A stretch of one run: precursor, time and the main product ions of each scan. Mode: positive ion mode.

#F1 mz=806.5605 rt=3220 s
184.022:73 394.088:2 520.347:2 568.452:1 614.414:1 621.557:3 623.586:11 626.771:19 628.663:1 644.514:8 665.477:4 747.513:100 748.612:3 763.578:1 788.611:2

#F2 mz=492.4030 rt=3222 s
284.345:40 325.183:30 380.448:60 394.186:42 420.435:100 437.331:52

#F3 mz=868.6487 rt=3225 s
235.052:8 262.228:12 341.363:13 448.301:41 453.380:8 528.459:34 578.043:12 584.263:48 602.400:87 603.538:19 609.504:15 649.552:17 663.845:10 666.598:10 678.603:9 683.566:15 718.583:14 725.434:11 727.690:100 744.595:15 760.543:12 770.706:66 771.895:13 786.520:9 809.585:33 813.013:13 832.613:26 850.671:39

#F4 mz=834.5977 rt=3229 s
183.975:100 207.080:1 207.999:1 578.392:1 627.657:2 649.533:10 650.655:2 651.674:2 736.751:1 747.613:6 774.553:5 775.552:11

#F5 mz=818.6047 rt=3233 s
183.985:98 185.004:1 434.301:2 461.269:1 508.428:2 607.659:4 635.721:13 636.446:1 677.570:8 720.484:2 759.522:100 800.663:3

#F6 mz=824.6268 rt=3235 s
187.180:21 197.968:21 488.220:4 500.486:36 583.679:80 599.729:100 625.618:42 637.427:29 639.491:63 644.694:47 697.668:44 726.748:27 752.637:36 806.851:10 808.167:26

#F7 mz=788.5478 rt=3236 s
184.156:7 254.273:2 267.322:1 340.929:2 463.166:3 478.301:6 503.310:6 504.537:2 506.188:4 519.321:3 568.429:2 583.650:9 606.620:2 634.369:1 647.547:97 648.540:5 651.673:24 665.625:3 669.638:3 690.498:15 691.202:2 718.229:3 729.587:100 745.570:85

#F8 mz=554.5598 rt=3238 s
223.186:5 231.138:10 250.143:15 262.969:15 289.169:4 309.312:14 313.958:7 335.153:16 409.764:39 435.650:45 436.284:8 454.481:8 467.208:7 468.488:9 473.500:21 482.462:19 484.449:22 494.555:7 499.400:13 509.798:71 510.848:27 511.469:15 518.653:20 536.495:100 537.669:8 552.379:12

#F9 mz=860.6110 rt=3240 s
183.945:100 207.982:4 404.318:1 522.532:1 574.999:2 652.735:1 653.486:7 673.538:2 674.778:5 675.619:32 677.216:2 762.683:7 771.652:1 772.886:2 773.541:24

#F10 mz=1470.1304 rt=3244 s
734.691:78 735.623:100 736.615:25 737.616:1 748.678:12 749.641:15 750.624:4 820.697:1 917.738:4 918.706:7 919.723:2 1410.154:3 1411.123:2

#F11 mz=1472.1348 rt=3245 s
98.984:4 104.107:2 125.000:11 127.004:1 184.073:100 185.077:22 186.078:12 187.081:1 198.089:1

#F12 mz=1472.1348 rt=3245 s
734.548:21 735.788:37 736.602:100 737.803:35 738.635:20 750.686:21 820.764:4 822.927:6 1421.976:8

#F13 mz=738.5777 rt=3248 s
104.107:1 125.000:3 184.073:100 185.077:42 186.077:42 187.081:8 188.082:2

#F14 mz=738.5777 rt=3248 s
168.102:1 184.004:100 184.993:48 185.982:54 187.083:11 425.306:1 481.742:2 499.524:2 558.632:2 678.735:1

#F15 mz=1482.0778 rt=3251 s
734.674:100 735.707:46 736.997:6 738.702:3 744.531:3 746.754:28 747.698:53 748.656:12 749.521:8 750.781:6 760.741:4 761.720:3 833.781:1 920.983:8 987.003:8 1114.552:5 1115.479:7 1422.009:3 1468.185:4

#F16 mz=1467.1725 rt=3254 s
713.878:4 714.828:1 731.719:43 732.638:61 733.567:7 734.569:50 735.645:64 736.615:14 745.767:5 748.542:13 749.800:2 750.524:2 816.728:2 837.707:5 838.709:1 859.572:5 915.724:2 917.726:52 918.745:100 919.846:16 1408.448:1 1448.198:5

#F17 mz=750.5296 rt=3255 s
184.022:3 198.187:5 266.314:3 364.376:68 365.227:100 366.192:38 385.263:15 386.270:32 387.310:31 392.885:2 419.390:2 510.583:3 609.532:1 731.625:6 732.629:47 733.412:7

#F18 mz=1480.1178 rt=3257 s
731.623:4 734.724:69 735.600:29 736.673:6 743.585:11 744.679:100 745.623:96 746.691:34 748.566:40 749.733:10 758.829:17 759.687:15 760.493:7 1112.874:83 1220.157:4 1351.217:10 1420.184:3 1468.299:12

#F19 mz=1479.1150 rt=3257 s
478.357:4 734.686:52 735.821:49 737.905:7 743.476:5 744.644:100 745.755:42 748.814:2 749.726:3 752.879:5 757.678:6 759.714:4 820.227:6 856.246:6 917.624:8 927.525:12 928.776:9 1112.482:41 1418.997:7 1420.258:7

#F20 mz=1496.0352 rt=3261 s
364.236:17 365.328:7 385.189:24 609.574:6 734.791:46 735.648:71 736.707:51 737.692:26 748.705:48 749.614:100 750.648:59 760.587:27 761.715:62 762.608:79 763.642:53 775.897:8 776.870:9 777.834:10 857.749:6 918.968:7 944.250:9 970.954:11 971.946:8 972.850:15 1130.800:7 1131.708:16 1223.389:6 1438.079:18

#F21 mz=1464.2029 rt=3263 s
367.182:4 713.591:2 714.641:6 731.742:62 732.665:100 733.822:18 734.839:3 745.907:7 747.528:4 834.834:1 897.109:3 914.672:36 915.755:47 916.828:15 917.929:7 1446.063:2

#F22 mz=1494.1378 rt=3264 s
731.626:3 732.673:5 734.557:90 735.684:1 748.674:12 757.659:2 758.716:2 760.612:100 761.582:8 762.693:5 774.713:15 775.664:2 819.699:3 845.753:3 917.633:5 943.693:9 944.693:8 945.758:10 1435.022:6

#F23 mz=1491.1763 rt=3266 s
441.309:1 574.680:3 695.246:2 697.625:2 698.384:9 699.517:2 713.688:3 731.712:23 745.710:7 748.650:12 749.816:1 753.850:1 756.633:48 757.651:13 758.489:2 760.720:57 762.029:1 774.832:5 821.656:1 863.675:4 915.121:2 943.694:100 944.447:4

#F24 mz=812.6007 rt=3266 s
184.029:100 185.072:22 186.023:11 479.301:1 498.492:1 605.700:1 627.490:3 714.544:2 725.738:1

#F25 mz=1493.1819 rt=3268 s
731.594:60 732.639:58 733.694:6 734.739:1 745.743:2 746.621:4 758.649:2 760.594:79 761.595:80 762.607:13 774.619:11 775.584:9 846.744:1 864.623:3 884.748:1 914.854:1 915.844:3 926.604:2 942.492:1 943.683:83 944.652:100 945.616:24 946.271:2 1433.125:5

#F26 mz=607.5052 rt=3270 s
158.928:30 195.177:33 248.203:17 249.210:15 279.242:48 311.192:49 439.458:26 589.626:100

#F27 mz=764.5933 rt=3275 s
104.107:1 125.000:4 127.004:1 184.073:100 185.077:42 186.077:46 187.081:10 188.082:2

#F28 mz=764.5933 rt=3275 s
184.046:100 185.071:33 186.074:49 187.028:8 504.616:7 548.541:5 578.726:4 721.555:1 747.653:2

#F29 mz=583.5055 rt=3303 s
129.024:7 134.995:7 173.151:9 187.149:7 243.222:6 261.329:13 269.318:18 279.275:100 281.333:5 285.229:16 287.225:9 289.164:8 291.328:4 297.353:5 301.209:7 305.310:5 313.326:8 331.400:5 347.263:4 395.381:8 409.754:4 425.506:7 439.447:5 491.552:30 493.954:5 547.759:6 564.486:4 565.492:17

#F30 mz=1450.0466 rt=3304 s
361.375:9 362.343:9 363.307:2 364.220:27 365.264:14 366.340:7 420.412:1 484.369:3 485.400:3 486.503:2 583.534:6 584.584:13 585.633:9 706.643:4 707.529:1 708.541:4 724.599:62 725.592:100 726.632:54 947.004:6 947.825:17 948.789:22 949.406:2 1309.121:3

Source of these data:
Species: Mus musculus
Instrument: LTQ Orbitrap Velos
Strain: C57BL/6J
Method: LC-MS/MS lipidomics, positive mode, C18 150 mm
Extract: MPLEx chloroform/methanol, lipid phase
Material: brain cortex
Time: 1 days
Treatment: wild-type West Nile virus
Data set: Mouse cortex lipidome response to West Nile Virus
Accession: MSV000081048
